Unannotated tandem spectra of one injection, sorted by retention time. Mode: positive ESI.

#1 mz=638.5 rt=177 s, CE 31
mz 558.1 abund 208 | mz 563.5 abund 221 | mz 564.1 abund 999 | mz 591.4 abund 413 | mz 595.3 abund 173 | mz 596.2 abund 211 | mz 600.6 abund 399 | mz 601.2 abund 290 | mz 606.5 abund 248 | mz 629.4 abund 209

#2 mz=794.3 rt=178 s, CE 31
mz 674.3 abund 292 | mz 691.3 abund 329 | mz 712.4 abund 285 | mz 713.1 abund 639 | mz 748.4 abund 483 | mz 749.7 abund 399 | mz 755.6 abund 450 | mz 767.8 abund 267 | mz 782.0 abund 656 | mz 782.8 abund 999

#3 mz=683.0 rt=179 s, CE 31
mz 235.1 abund 631 | mz 263.0 abund 634 | mz 568.8 abund 999 | mz 605.3 abund 530 | mz 605.9 abund 475 | mz 611.4 abund 357 | mz 612.6 abund 406 | mz 617.1 abund 839 | mz 660.5 abund 442 | mz 673.5 abund 291

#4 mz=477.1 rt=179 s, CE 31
mz 245.1 abund 52 | mz 268.1 abund 53 | mz 337.6 abund 244 | mz 346.1 abund 500 | mz 346.8 abund 141 | mz 416.2 abund 71 | mz 423.3 abund 999 | mz 451.0 abund 92 | mz 455.2 abund 80 | mz 466.3 abund 123

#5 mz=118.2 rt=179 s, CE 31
mz 72.2 abund 999

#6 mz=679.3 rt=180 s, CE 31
mz 235.2 abund 999 | mz 263.0 abund 797 | mz 488.8 abund 427 | mz 563.7 abund 696 | mz 564.5 abund 946 | mz 600.7 abund 566 | mz 606.8 abund 402 | mz 609.1 abund 369 | mz 613.6 abund 772 | mz 655.6 abund 403

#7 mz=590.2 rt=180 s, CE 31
mz 217.1 abund 90 | mz 244.9 abund 173 | mz 480.9 abund 74 | mz 529.1 abund 268 | mz 555.9 abund 233 | mz 556.5 abund 999 | mz 563.1 abund 92 | mz 571.0 abund 76 | mz 576.8 abund 261 | mz 581.2 abund 362

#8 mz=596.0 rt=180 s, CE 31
mz 217.1 abund 81 | mz 245.1 abund 217 | mz 534.9 abund 221 | mz 563.1 abund 144 | mz 564.0 abund 999 | mz 568.4 abund 126 | mz 582.3 abund 145 | mz 582.9 abund 193 | mz 586.3 abund 106 | mz 587.0 abund 316

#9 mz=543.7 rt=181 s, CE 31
mz 235.2 abund 964 | mz 263.1 abund 978 | mz 423.3 abund 999 | mz 426.0 abund 554 | mz 434.9 abund 533 | mz 448.6 abund 765 | mz 450.6 abund 419 | mz 492.2 abund 725 | mz 504.0 abund 633 | mz 512.8 abund 580

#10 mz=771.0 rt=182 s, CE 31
mz 452.5 abund 53 | mz 600.1 abund 63 | mz 608.4 abund 136 | mz 649.6 abund 80 | mz 693.5 abund 438 | mz 716.9 abund 278 | mz 720.5 abund 120 | mz 724.2 abund 148 | mz 726.5 abund 999 | mz 746.0 abund 66

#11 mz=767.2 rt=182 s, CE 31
mz 520.9 abund 479 | mz 570.4 abund 446 | mz 644.7 abund 915 | mz 674.0 abund 265 | mz 681.4 abund 366 | mz 687.2 abund 280 | mz 728.0 abund 259 | mz 736.3 abund 622 | mz 755.1 abund 485 | mz 755.7 abund 999

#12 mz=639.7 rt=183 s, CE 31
mz 483.8 abund 471 | mz 511.9 abund 568 | mz 520.9 abund 745 | mz 561.6 abund 443 | mz 566.9 abund 537 | mz 570.2 abund 999 | mz 571.0 abund 688 | mz 595.5 abund 872 | mz 605.9 abund 465 | mz 615.1 abund 672

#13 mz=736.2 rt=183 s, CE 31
mz 377.2 abund 516 | mz 476.1 abund 401 | mz 547.2 abund 259 | mz 568.8 abund 999 | mz 679.4 abund 664 | mz 682.7 abund 680 | mz 683.3 abund 314 | mz 717.3 abund 730 | mz 718.0 abund 354 | mz 722.8 abund 275

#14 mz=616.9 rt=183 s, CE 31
mz 304.7 abund 999 | mz 305.4 abund 242 | mz 568.6 abund 85 | mz 586.1 abund 95 | mz 587.2 abund 112 | mz 591.6 abund 391 | mz 605.0 abund 94 | mz 607.3 abund 163 | mz 608.3 abund 888 | mz 609.4 abund 117

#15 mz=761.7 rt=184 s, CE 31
mz 478.2 abund 156 | mz 559.2 abund 147 | mz 560.1 abund 124 | mz 568.5 abund 380 | mz 569.2 abund 188 | mz 577.2 abund 168 | mz 679.8 abund 210 | mz 711.4 abund 999 | mz 717.4 abund 389 | mz 748.4 abund 209

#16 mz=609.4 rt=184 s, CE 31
mz 538.4 abund 186 | mz 559.2 abund 104 | mz 560.1 abund 86 | mz 568.7 abund 999 | mz 570.8 abund 116 | mz 577.1 abund 220 | mz 578.2 abund 107 | mz 595.3 abund 242 | mz 599.4 abund 385 | mz 600.3 abund 99

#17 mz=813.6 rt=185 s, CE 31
mz 649.7 abund 87 | mz 693.2 abund 308 | mz 693.8 abund 163 | mz 717.2 abund 277 | mz 726.5 abund 999 | mz 766.3 abund 132 | mz 778.4 abund 156 | mz 779.4 abund 75 | mz 791.2 abund 444 | mz 792.1 abund 116

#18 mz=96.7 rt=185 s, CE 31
mz 55.2 abund 679 | mz 67.3 abund 38 | mz 68.1 abund 80 | mz 69.2 abund 892 | mz 79.1 abund 999

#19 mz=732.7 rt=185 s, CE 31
mz 377.2 abund 666 | mz 476.2 abund 375 | mz 564.0 abund 999 | mz 600.7 abund 284 | mz 674.6 abund 739 | mz 675.3 abund 276 | mz 679.3 abund 852 | mz 707.8 abund 313 | mz 712.7 abund 924 | mz 719.2 abund 275

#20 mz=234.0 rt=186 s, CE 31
mz 217.1 abund 999

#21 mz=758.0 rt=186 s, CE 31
mz 478.2 abund 155 | mz 559.2 abund 231 | mz 564.0 abund 392 | mz 600.9 abund 168 | mz 674.7 abund 268 | mz 703.7 abund 154 | mz 707.9 abund 999 | mz 712.5 abund 347 | mz 713.2 abund 220 | mz 744.4 abund 154

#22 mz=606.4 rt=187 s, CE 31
mz 478.2 abund 101 | mz 535.1 abund 150 | mz 559.3 abund 174 | mz 562.8 abund 170 | mz 563.9 abund 999 | mz 567.1 abund 86 | mz 577.1 abund 193 | mz 591.7 abund 228 | mz 594.7 abund 344 | mz 595.9 abund 204

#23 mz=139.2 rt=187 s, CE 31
mz 81.2 abund 43 | mz 83.1 abund 81 | mz 95.1 abund 73 | mz 107.1 abund 78 | mz 110.5 abund 65 | mz 111.1 abund 261 | mz 112.1 abund 32 | mz 121.2 abund 999 | mz 122.2 abund 34 | mz 139.2 abund 390

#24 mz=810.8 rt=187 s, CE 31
mz 742.1 abund 696 | mz 744.2 abund 627 | mz 761.3 abund 901 | mz 783.0 abund 661 | mz 785.1 abund 999 | mz 785.9 abund 540 | mz 795.9 abund 697 | mz 797.2 abund 798 | mz 798.3 abund 912 | mz 799.7 abund 910

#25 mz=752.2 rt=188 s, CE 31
mz 556.4 abund 921 | mz 559.2 abund 331 | mz 577.2 abund 298 | mz 593.3 abund 260 | mz 648.1 abund 215 | mz 666.9 abund 300 | mz 702.0 abund 999 | mz 705.1 abund 505 | mz 736.8 abund 214 | mz 742.4 abund 277

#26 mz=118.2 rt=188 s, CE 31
mz 72.1 abund 999

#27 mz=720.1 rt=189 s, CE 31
mz 478.2 abund 367 | mz 513.8 abund 784 | mz 559.2 abund 539 | mz 560.1 abund 291 | mz 577.2 abund 414 | mz 624.4 abund 396 | mz 662.6 abund 545 | mz 670.0 abund 999 | mz 705.3 abund 426 | mz 706.1 abund 396

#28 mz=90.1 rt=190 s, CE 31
mz 60.6 abund 44 | mz 61.4 abund 260 | mz 62.1 abund 512 | mz 72.1 abund 999 | mz 73.1 abund 36

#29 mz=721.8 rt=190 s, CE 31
mz 520.9 abund 538 | mz 561.5 abund 201 | mz 570.5 abund 639 | mz 605.7 abund 441 | mz 617.0 abund 247 | mz 642.0 abund 215 | mz 660.3 abund 335 | mz 679.6 abund 999 | mz 705.8 abund 249 | mz 711.2 abund 364

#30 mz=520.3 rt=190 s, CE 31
mz 503.2 abund 999

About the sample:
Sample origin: Rattus norvegicus
Mass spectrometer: Thermo Q Exactive Orbitrap
Study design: Study of cerebral metabolite pools in rat brain after acute cocaine injection and after withdrawal following repeated cocaine, compared with controls.
Method: positive mode, reversed phase C18-PFP
Material: brain tissue
Sample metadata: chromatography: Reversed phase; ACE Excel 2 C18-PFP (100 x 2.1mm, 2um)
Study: Cocaine administration and withdrawal
Accession: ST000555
